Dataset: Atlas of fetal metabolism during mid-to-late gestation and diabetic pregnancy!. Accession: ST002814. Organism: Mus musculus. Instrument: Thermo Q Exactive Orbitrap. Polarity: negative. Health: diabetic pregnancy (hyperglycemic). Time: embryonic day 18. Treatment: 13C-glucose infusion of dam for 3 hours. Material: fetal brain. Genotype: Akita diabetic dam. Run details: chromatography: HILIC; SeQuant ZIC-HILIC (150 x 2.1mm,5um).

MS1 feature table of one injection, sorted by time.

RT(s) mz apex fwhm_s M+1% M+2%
740 71.2366 3.2e4 16 - -
740 687.0715 2.9e4 12 - -
740 107.5205 2.9e4 16 - -
740 346.0572 2.7e4 22 - -
740 86.0229 2.5e4 32 - -
740 874.1978 2.4e4 16 - -
740 441.9827 2.4e4 19 - -
740 213.0630 2.4e4 16 - -
740 75.5128 2.2e4 16 - -
740 258.0607 2.1e4 12 - -
740 166.0648 1.9e4 437 - -
740 328.0465 1.8e4 12 - -
740 459.9934 1.7e4 13 - -
740 455.9839 1.7e4 19 - -
740 80.2663 1.6e4 12 - -
740 103.0134 1.5e4 400 - -
740 269.2480 1.5e4 118 - -
740 144.1097 1.3e4 159 - -
740 213.1848 1.3e4 71 - -
740 152.0703 1.3e4 282 - -
743 320.2145 2.2e5 16 - -
743 342.0311 1.6e5 26 19 13
743 358.0173 1.2e5 29 - -
743 183.0295 1.0e5 46 - -
743 440.0067 7.6e4 29 - -
743 398.0379 7.1e4 16 - -
743 319.9866 6.8e4 23 - -
743 362.0298 6.0e4 23 - -
743 320.0302 5.9e4 16 - -
743 302.1086 5.3e4 19 - -
743 302.1914 4.5e4 16 - -
743 501.0154 4.2e4 19 - -
743 535.9941 3.4e4 23 - -
743 478.0040 2.9e4 16 - -
743 360.0419 2.3e4 26 - -
743 521.5474 1.9e4 16 - -
746 320.0050 1.5e5 19 - -
746 182.9551 1.2e5 268 - -
746 815.2412 8.5e4 16 - -
746 320.0249 7.1e4 19 - -
746 320.1032 6.0e4 23 - -
746 364.0128 5.9e4 29 - -
746 319.9804 5.1e4 19 - -
746 184.9512 4.0e4 73 - -
746 182.9815 3.2e4 49 - -
746 365.0279 2.8e4 32 - -
746 859.2037 2.8e4 13 - -
746 100.0389 2.0e4 89 - -
746 557.9756 1.8e4 26 - -
746 127.0750 1.6e4 410 - -
746 184.9438 1.5e4 46 - -
746 184.9945 1.3e4 36 - -
746 228.2039 1.2e4 77 - -
749 837.2227 5.9e4 16 - -
749 592.1493 4.2e4 16 - -
749 379.9885 3.8e4 26 - -
749 446.0167 2.3e4 23 - -
749 385.9944 1.9e4 26 - -
749 175.1079 1.7e4 20 - -
749 184.9779 1.4e4 36 - -
749 143.0111 1.4e4 211 - -
749 254.2482 1.2e4 258 - -
753 516.1553 1.8e5 20 24 -
753 538.1378 7.6e4 16 - -
753 668.2836 7.4e4 16 - -
753 173.1273 3.6e4 33 - -
753 182.9798 3.6e4 39 - -
753 532.1181 2.7e4 16 - -
753 184.8943 2.6e4 39 - -
753 614.1321 2.4e4 13 - -
753 518.1298 2.0e4 16 - -
753 705.2588 1.7e4 13 - -
753 185.1171 1.3e4 202 - -
756 195.9046 1.1e5 57 - -
756 182.9562 9.9e4 117 - -
756 272.8825 8.6e4 93 - -
756 690.2665 5.3e4 16 - -
756 182.9470 4.4e4 40 - -
756 173.0771 3.7e4 20 - -
756 173.0427 3.4e4 17 - -
756 173.0971 3.0e4 26 - -
756 290.8931 2.2e4 51 - -
756 341.1907 2.1e4 26 - -
756 712.2486 1.9e4 13 - -
756 554.1019 1.8e4 16 - -
759 369.1966 2.1e5 23 15 -
759 347.2149 1.8e5 20 17 -
759 170.9956 1.0e5 239 - -
759 183.0273 9.8e4 20 - -
759 271.0807 9.7e4 30 - -
759 213.0832 8.0e4 30 - -
759 174.1006 6.8e4 30 - -
759 319.0624 4.9e4 23 - -
759 521.3259 4.9e4 16 - -
759 156.0764 4.3e4 23 - -
759 211.0590 4.0e4 30 - -
759 336.8974 3.3e4 121 - -
759 185.0269 3.3e4 39 - -
759 411.0885 3.2e4 57 - -
759 445.1919 3.0e4 16 - -
759 251.0934 2.6e4 23 - -
759 391.1661 2.3e4 23 - -
759 273.8825 2.0e4 57 - -
759 388.8905 1.8e4 16 - -
759 307.0793 1.8e4 54 - -
759 543.3088 1.7e4 13 - -
759 407.1420 1.5e4 16 - -
759 145.0604 1.3e4 96 - -
759 226.1076 1.2e4 118 - -
762 293.0625 1.0e5 30 - -
762 229.0609 9.0e4 30 - -
762 384.1912 7.4e4 26 14 -
762 178.0585 7.1e4 26 - -
762 391.1788 6.0e4 20 - -
762 257.0860 6.0e4 30 - -
762 315.0440 3.6e4 36 - -
762 154.0607 3.6e4 33 - -
762 343.0624 3.4e4 26 - -
762 362.1469 3.4e4 30 - -
762 192.9104 3.2e4 61 - -
762 173.0800 2.9e4 30 - -
762 196.9021 2.6e4 57 - -
762 485.0245 2.1e4 26 - -
762 467.1739 2.0e4 20 - -
762 407.0475 1.9e4 30 - -
762 385.1607 1.8e4 20 - -
762 347.0683 1.7e4 23 - -
762 475.1615 1.5e4 16 - -
762 251.0521 1.5e4 26 - -
762 329.0704 1.4e4 23 - -
762 489.1557 1.3e4 20 - -
762 373.0647 1.3e4 20 - -
766 154.9459 1.5e5 160 - -
766 235.0779 1.3e5 33 8 -
766 279.0679 7.8e4 30 - -
766 301.0498 6.6e4 29 - -
766 253.0759 6.1e4 30 - -
766 295.0327 5.0e4 30 - -
766 124.0059 3.9e4 128 - -
766 173.1294 2.7e4 20 - -
766 335.0251 2.6e4 29 - -
766 315.0318 1.9e4 20 - -
766 295.0416 1.6e4 26 - -
766 94.9822 1.4e4 198 - -
766 337.0263 1.3e4 23 - -
766 400.9958 1.2e4 13 - -
769 232.9237 1.4e5 114 - -
769 173.9562 1.3e5 136 14 -
769 174.9535 8.2e4 132 - -
769 319.0478 2.7e4 26 - -
769 233.9233 2.1e4 118 - -
769 180.9510 1.4e4 154 - -
769 317.0233 1.3e4 23 - -
769 385.0317 1.2e4 17 - -
772 155.9455 1.6e4 111 - -
779 182.8978 7.9e4 23 - -
779 276.9315 3.6e4 142 - -
782 187.1188 1.8e5 27 9 -
782 112.9360 2.7e4 20 - -
782 317.8732 2.0e4 23 - -
782 328.0575 1.4e4 128 - -
782 350.8593 1.4e4 82 - -
782 292.8907 1.3e4 118 - -
786 209.1007 3.4e4 23 - -
786 196.9275 2.3e4 153 - -
786 208.9336 2.1e4 143 - -
786 216.9273 1.4e4 79 - -
789 449.1036 1.1e5 21 24 13
789 198.9531 5.7e4 193 - -
789 152.9256 3.2e4 153 - -
789 136.9482 3.2e4 160 - -
789 471.0857 2.2e4 21 - -
789 182.9989 2.1e4 34 - -
793 224.0480 2.2e4 21 - -
793 286.0124 1.8e4 150 - -
793 197.9566 1.5e4 170 - -
796 94.9915 1.8e5 67 - -
796 158.9426 6.1e4 222 - -
796 184.9864 4.1e4 25 - -
796 182.9392 4.0e4 44 - -
796 192.9183 3.3e4 181 - -
796 238.8878 2.0e4 41 - -
800 140.9641 1.3e5 216 - -
800 118.9501 5.7e4 194 - -
800 176.9408 4.0e4 212 - -
800 268.0705 2.7e4 174 - -
800 174.9167 1.4e4 209 - -
803 194.9389 3.0e4 192 - -
803 165.9420 1.6e4 212 - -
803 172.9754 1.6e4 181 - -
803 358.8794 1.5e4 108 - -
807 250.0359 6.6e4 219 - -
807 182.9956 4.1e4 53 - -
807 320.8950 1.8e4 160 - -
807 184.9937 1.3e4 46 - -
810 206.0456 7.8e4 219 - -
810 182.9794 3.6e4 50 - -
810 132.9828 2.3e4 164 - -
810 182.9272 2.2e4 39 - -
810 258.8909 1.8e4 202 - -
